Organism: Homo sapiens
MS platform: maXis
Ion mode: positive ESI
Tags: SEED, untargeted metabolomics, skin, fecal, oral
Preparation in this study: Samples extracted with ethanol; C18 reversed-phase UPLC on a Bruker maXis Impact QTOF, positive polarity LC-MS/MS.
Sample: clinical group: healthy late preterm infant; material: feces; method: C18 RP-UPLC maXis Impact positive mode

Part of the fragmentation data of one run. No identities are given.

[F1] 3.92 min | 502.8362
[
80.060   12
87.048   11
89.064   83
102.074   14
124.086   7
133.091   100
134.094   7
144.082   20
146.099   7
155.105   11
166.097   6
177.119   45
221.149   11
233.090   6
277.117   8
283.186   6
459.158   6
501.285   10
]

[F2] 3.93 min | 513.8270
[
73.033   7
89.064   51
109.106   11
133.091   100
135.122   15
144.084   34
155.106   10
161.073   7
166.097   24
175.158   11
177.119   49
193.167   18
211.177   24
221.146   24
233.086   8
240.122   12
277.107   13
491.281   10
]

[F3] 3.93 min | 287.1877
[
79.058   12
85.032   7
103.058   25
107.055   23
130.069   11
131.053   13
139.129   100
140.133   8
144.087   8
151.119   5
168.087   10
171.095   5
172.103   6
197.019   6
210.136   8
215.029   9
270.159   6
287.187   85
]

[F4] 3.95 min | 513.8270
[
73.032   15
80.060   10
87.046   8
89.063   75
102.072   25
124.086   26
133.091   100
135.122   11
146.101   8
177.099   7
177.121   27
193.164   12
197.024   7
211.179   13
221.150   7
285.077   7
318.184   14
337.120   6
]

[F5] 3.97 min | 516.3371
[
73.032   25
80.059   28
87.048   28
89.064   100
102.071   35
111.079   12
124.086   30
131.078   7
133.091   100
146.101   9
155.104   9
177.119   38
193.165   9
211.174   9
305.145   20
318.184   24
513.302   7
514.285   10
]

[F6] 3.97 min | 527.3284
[
73.032   8
80.060   9
87.049   9
89.064   69
90.066   7
102.072   16
124.086   14
131.075   6
133.092   100
134.096   7
144.082   9
155.107   7
166.096   7
177.120   44
181.057   8
221.148   13
524.262   9
525.299   8
]

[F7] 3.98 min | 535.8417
[
89.064   74
102.073   9
124.087   10
131.075   8
133.091   100
144.083   29
146.101   7
155.106   11
166.096   13
175.103   10
177.120   54
188.112   10
199.133   7
221.148   13
277.108   8
277.153   9
337.116   19
513.299   13
]

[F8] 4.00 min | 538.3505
[
73.032   16
80.059   14
87.048   9
89.064   83
102.072   20
111.078   6
124.086   25
133.091   100
146.100   7
148.008   6
155.105   13
177.119   38
251.090   6
325.143   8
337.120   13
535.309   6
535.806   8
536.316   6
]

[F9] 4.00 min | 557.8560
[
89.064   66
102.072   10
124.087   10
131.075   6
133.092   100
134.095   8
144.083   41
155.107   10
166.098   32
175.105   7
177.119   62
178.127   7
188.112   14
210.124   6
221.148   12
277.107   10
337.117   5
349.198   5
]

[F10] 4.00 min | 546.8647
[
89.064   19
133.092   31
144.083   5
177.120   15
233.089   15
337.119   100
338.123   19
]

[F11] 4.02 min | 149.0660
[
77.043   26
95.053   28
105.040   100
106.042   10
149.066   14
]

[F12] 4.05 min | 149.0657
[
77.043   17
95.053   37
96.057   5
105.039   100
106.044   7
149.065   14
]

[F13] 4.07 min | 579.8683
[
87.048   10
89.064   72
102.072   31
124.086   18
126.026   19
133.091   100
144.082   16
146.101   10
155.107   12
166.096   10
177.118   46
267.167   25
319.253   12
337.117   26
337.264   21
462.285   21
469.178   19
487.190   37
]

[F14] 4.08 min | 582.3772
[
73.033   8
80.058   16
87.049   15
89.063   82
102.072   32
124.086   21
131.076   7
133.091   100
134.096   12
155.106   11
177.119   33
246.989   11
267.167   17
337.117   13
469.176   9
470.181   8
487.187   24
488.187   8
]

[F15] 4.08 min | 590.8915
[
87.049   12
89.064   62
124.086   18
133.091   100
144.083   19
146.100   8
155.105   11
166.096   10
175.104   11
177.120   47
211.940   10
221.148   15
337.122   11
365.152   18
387.176   11
405.186   13
485.153   14
589.340   13
]

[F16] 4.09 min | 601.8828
[
80.059   7
87.050   7
89.064   59
102.073   12
124.087   10
133.091   100
144.083   25
166.097   17
175.103   8
177.118   42
188.109   11
210.124   8
221.145   20
253.144   24
254.150   16
255.156   9
289.117   10
337.119   13
]

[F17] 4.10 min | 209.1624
[
77.043   9
95.054   14
105.038   100
106.041   6
149.066   38
]

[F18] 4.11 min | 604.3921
[
73.033   17
80.059   19
87.049   15
89.064   66
102.072   22
124.086   28
133.091   100
146.098   13
155.107   11
175.106   8
177.120   45
178.125   10
188.111   8
221.147   12
291.166   13
337.117   9
365.151   10
601.347   8
]

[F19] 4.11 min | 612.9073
[
87.049   11
89.064   55
102.073   11
124.086   21
133.092   100
134.095   7
144.083   18
146.100   8
155.104   10
166.098   11
175.102   7
177.120   48
178.122   6
188.111   6
221.149   11
337.116   7
487.193   7
611.351   16
]

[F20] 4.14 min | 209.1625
[
77.043   8
95.054   11
105.038   100
106.041   4
149.067   49
]

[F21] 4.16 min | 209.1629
[
77.044   5
95.054   11
105.038   100
149.066   51
]

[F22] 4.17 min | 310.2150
[
79.057   9
85.032   100
93.076   8
95.053   7
105.040   8
107.053   9
121.107   17
131.092   8
144.109   14
149.104   12
195.159   8
211.085   37
237.102   12
251.137   11
277.132   8
290.223   8
292.238   15
293.236   21
]

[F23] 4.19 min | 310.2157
[
79.057   17
85.033   100
93.074   16
95.052   9
105.040   16
105.074   11
121.106   11
131.089   9
144.110   11
149.067   11
156.084   12
179.165   15
195.157   12
211.084   19
290.225   12
292.239   14
293.237   16
308.243   11
]

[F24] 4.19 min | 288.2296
[
81.074   6
85.033   100
86.035   4
105.039   5
109.107   5
127.118   6
139.128   10
144.107   8
148.120   5
215.033   6
229.157   19
288.231   19
]

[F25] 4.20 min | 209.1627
[
77.042   4
93.074   5
95.054   13
105.039   100
106.045   6
149.066   42
]

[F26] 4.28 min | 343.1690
[
105.038   87
106.041   10
109.072   7
133.108   6
147.120   4
163.082   100
164.085   10
181.056   5
295.218   6
]

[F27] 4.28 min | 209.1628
[
77.042   6
95.055   11
105.038   100
149.066   55
]

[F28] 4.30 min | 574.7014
[
73.032   11
80.059   13
87.048   14
89.064   76
101.065   6
102.071   18
124.085   13
131.077   10
133.091   100
145.091   12
149.065   8
155.107   9
177.119   35
233.088   10
337.118   27
365.150   90
366.157   15
569.334   6
]

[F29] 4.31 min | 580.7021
[
87.049   12
89.064   73
102.071   10
133.090   100
145.091   12
155.106   11
177.120   50
184.079   29
190.961   11
213.978   15
265.150   14
267.166   39
337.120   64
338.121   15
481.287   9
491.219   36
525.306   11
569.336   12
]

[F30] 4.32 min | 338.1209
[
85.032   95
91.057   12
93.073   12
105.037   20
105.074   14
119.091   16
131.089   10
133.071   14
133.106   13
144.108   28
145.111   11
147.123   23
157.057   15
335.190   22
336.199   100
336.230   39
336.260   19
338.123   52
]

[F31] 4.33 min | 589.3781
[
87.048   9
89.064   91
101.064   12
102.072   16
124.086   14
131.075   9
133.091   100
145.091   11
149.065   11
155.106   13
177.119   33
178.121   9
221.146   17
335.199   8
337.118   57
338.123   11
365.154   8
525.308   10
]

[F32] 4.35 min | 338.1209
[
85.032   13
105.037   10
105.071   10
133.108   13
144.105   8
181.140   11
215.029   16
251.221   9
266.180   11
318.255   7
319.258   14
335.193   45
336.201   100
336.268   15
338.122   55
]

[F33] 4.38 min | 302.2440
[
84.086   4
85.032   100
86.036   6
95.092   5
103.042   4
105.037   5
135.057   4
135.089   5
141.132   4
144.106   13
145.107   4
159.138   6
217.075   4
243.170   19
302.245   34
]

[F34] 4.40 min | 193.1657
[
79.059   17
91.058   57
93.074   50
94.068   19
95.052   15
105.049   21
105.075   54
107.053   11
107.090   95
119.065   15
119.090   36
131.091   11
133.107   39
135.050   29
135.121   100
136.081   35
136.126   13
175.152   10
]

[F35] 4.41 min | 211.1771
[
91.058   6
93.074   9
95.055   11
95.089   7
99.048   7
105.038   61
105.074   8
107.089   15
109.080   7
119.089   7
133.106   8
135.121   22
139.129   7
149.065   33
152.137   43
153.139   7
165.146   9
209.210   100
]

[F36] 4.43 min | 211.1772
[
77.042   6
91.057   11
93.074   18
95.054   14
97.069   6
99.048   13
105.038   100
105.075   14
107.090   24
119.090   8
133.106   13
135.122   30
139.128   9
149.065   40
152.137   46
153.140   8
165.146   6
209.209   71
]

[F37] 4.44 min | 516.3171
[
126.026   26
159.123   8
185.139   6
199.156   11
208.071   18
209.140   9
213.171   13
227.152   22
227.188   8
241.203   6
319.254   21
320.257   6
337.265   62
338.268   16
462.285   100
463.288   33
464.286   8
480.296   5
]

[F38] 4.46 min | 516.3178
[
126.027   36
159.123   13
185.139   8
199.155   16
208.071   22
209.140   15
211.155   6
213.172   16
227.151   27
227.188   12
241.203   6
319.254   24
320.256   8
337.265   65
338.267   18
462.284   100
463.287   33
464.286   9
]

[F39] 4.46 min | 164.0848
[
77.042   18
95.053   29
105.039   100
106.043   8
]

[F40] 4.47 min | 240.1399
[
95.053   6
105.038   100
106.041   11
163.082   24
]

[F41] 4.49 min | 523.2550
[
169.055   5
425.283   100
426.286   31
427.288   4
443.295   27
444.298   10
523.255   37
]

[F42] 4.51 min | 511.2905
[
107.090   21
121.105   23
131.089   26
133.106   52
145.107   51
147.122   19
157.107   60
159.122   42
185.139   20
197.139   18
199.155   22
211.154   31
239.187   31
253.204   81
255.220   37
351.176   53
395.309   100
396.311   27
]

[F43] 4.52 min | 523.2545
[
127.043   6
159.123   5
163.082   4
169.055   9
170.061   4
243.069   11
261.118   5
425.283   100
426.289   41
427.293   5
443.294   29
444.299   9
523.255   40
]

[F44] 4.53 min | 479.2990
[
105.037   18
163.081   100
164.085   11
239.137   12
]

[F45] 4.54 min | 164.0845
[
77.042   20
95.053   29
105.039   100
106.043   7
]

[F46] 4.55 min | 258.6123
[
95.053   6
105.038   100
106.041   8
160.997   8
163.081   35
179.008   18
197.019   38
215.030   51
216.033   6
]

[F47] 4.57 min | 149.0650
[
77.043   17
95.053   37
105.039   100
106.041   14
149.065   20
]

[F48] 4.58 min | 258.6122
[
105.037   100
106.041   8
160.997   7
163.081   36
164.084   7
179.008   14
197.019   30
215.030   45
233.042   4
]

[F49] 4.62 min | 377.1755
[
105.037   21
145.075   8
160.997   8
179.008   21
191.066   10
197.019   43
197.090   26
206.095   14
209.075   11
215.030   68
216.033   6
233.041   6
258.110   100
259.114   5
277.083   8
295.095   53
296.099   7
313.107   27
]

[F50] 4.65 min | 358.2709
[
81.074   34
85.032   7
95.089   75
96.092   5
105.037   13
137.137   100
138.140   12
144.106   14
145.054   9
155.148   53
156.152   6
163.081   15
299.195   7
358.270   84
]

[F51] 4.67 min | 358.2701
[
67.058   7
69.073   5
81.073   62
85.032   17
95.089   100
96.092   8
105.037   25
137.137   99
138.139   11
144.107   26
145.053   4
155.148   62
156.151   7
163.080   31
299.196   9
356.365   5
358.271   99
]

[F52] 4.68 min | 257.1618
[
79.057   4
81.073   4
85.032   23
91.057   8
95.053   7
105.037   100
105.074   13
106.041   11
119.091   6
144.106   10
162.118   23
163.080   44
164.084   5
179.007   9
197.019   15
215.029   23
]

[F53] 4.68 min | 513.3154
[
85.032   28
119.088   14
130.090   23
133.103   20
144.107   27
147.121   16
159.120   16
163.081   14
189.171   13
253.204   29
255.221   15
261.117   18
333.214   14
351.177   19
369.207   32
387.216   65
395.310   23
513.317   100
]

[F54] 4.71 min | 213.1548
[
77.042   4
79.057   8
81.073   16
91.057   9
93.074   10
95.052   10
95.087   5
105.037   100
106.042   5
107.089   7
117.075   4
133.105   6
135.122   7
149.065   53
150.068   4
]

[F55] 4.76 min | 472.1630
[
233.085   9
261.117   43
262.121   4
263.088   100
264.091   17
281.100   43
282.103   11
291.084   6
309.096   33
310.100   6
472.164   10
]

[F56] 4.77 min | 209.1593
[
77.041   6
95.051   8
105.037   100
106.042   4
133.103   4
149.064   52
150.069   5
169.082   13
193.080   9
]

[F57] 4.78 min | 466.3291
[
158.086   20
159.121   9
161.138   9
199.153   18
209.138   21
211.153   10
213.169   18
225.169   8
227.149   27
227.186   13
241.200   8
319.250   35
320.254   8
337.262   70
338.265   18
412.296   100
413.300   31
430.306   8
]

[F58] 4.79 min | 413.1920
[
105.037   23
105.073   9
117.073   8
131.091   8
137.099   7
149.064   100
150.067   24
157.108   14
163.077   10
197.139   7
199.151   11
209.134   7
211.154   9
215.034   8
227.148   7
261.117   21
337.263   17
356.295   10
]

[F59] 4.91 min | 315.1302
[
105.036   34
149.063   100
150.066   12
209.064   9
]

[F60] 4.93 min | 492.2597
[
97.105   4
133.104   6
145.105   7
157.106   5
159.121   5
175.117   5
253.200   9
255.217   6
299.147   6
318.167   6
332.181   4
351.170   9
351.311   10
377.182   6
391.200   4
448.271   16
449.276   4
492.260   100
]

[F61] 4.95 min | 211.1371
[
77.041   4
95.052   20
95.088   5
105.036   100
106.040   8
121.105   4
149.062   50
150.066   5
]

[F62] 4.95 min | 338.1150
[
85.031   25
95.055   19
95.088   17
105.036   31
163.081   17
179.008   22
197.016   24
285.107   18
307.102   18
336.227   32
338.117   100
]

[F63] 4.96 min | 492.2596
[
121.104   9
133.104   15
145.102   8
149.135   8
157.105   19
159.123   17
161.136   9
175.115   10
253.203   27
255.218   14
261.116   14
318.167   20
351.172   26
351.316   18
437.185   9
448.274   27
489.307   9
492.261   100
]

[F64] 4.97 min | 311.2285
[
81.073   6
91.055   5
93.072   5
95.087   8
97.069   5
105.036   43
107.088   7
109.104   9
119.088   6
123.082   4
133.106   4
139.116   8
149.063   100
151.117   5
193.123   5
235.091   11
293.215   7
309.264   5
]

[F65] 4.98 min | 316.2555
[
85.031   48
105.036   37
144.106   7
149.063   100
150.066   11
257.179   8
316.255   14
]

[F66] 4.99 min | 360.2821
[
85.031   67
95.051   4
105.036   63
106.040   7
125.100   5
135.047   11
144.103   20
145.052   13
145.104   7
149.064   8
153.092   6
163.079   100
163.154   5
164.080   7
179.073   7
204.125   6
283.198   11
360.281   73
]

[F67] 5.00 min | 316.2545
[
85.031   49
105.036   41
144.105   7
149.063   100
150.067   11
257.180   6
316.255   10
]

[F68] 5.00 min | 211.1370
[
77.041   5
91.057   5
95.051   14
95.087   4
105.036   100
105.074   5
106.041   5
107.089   4
149.062   44
150.068   6
]

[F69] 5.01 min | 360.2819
[
81.073   5
85.031   61
105.036   81
106.040   11
110.063   47
119.054   5
121.101   5
135.047   12
145.054   13
149.064   17
150.132   6
163.079   100
163.151   9
164.081   10
179.073   22
252.200   22
253.203   7
360.281   27
]

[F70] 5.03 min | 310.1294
[
71.015   10
100.024   12
116.018   28
118.034   21
166.959   100
167.962   5
184.970   7
]

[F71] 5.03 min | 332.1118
[
105.036   25
140.017   11
149.062   100
150.065   8
177.032   9
]

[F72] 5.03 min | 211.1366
[
77.042   6
95.052   11
105.036   100
105.073   4
106.040   4
109.103   4
119.092   4
149.062   45
150.068   8
]

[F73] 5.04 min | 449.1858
[
105.035   2
133.106   3
147.116   2
157.106   3
161.137   2
163.076   2
177.093   4
213.167   3
229.072   2
239.167   3
247.135   3
333.099   13
397.321   2
429.313   4
446.285   4
447.215   2
447.276   7
449.185   100
]

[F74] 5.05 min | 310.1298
[
71.016   14
86.991   4
100.024   11
105.035   5
116.019   31
118.033   19
139.121   5
149.062   5
166.959   100
184.970   11
]
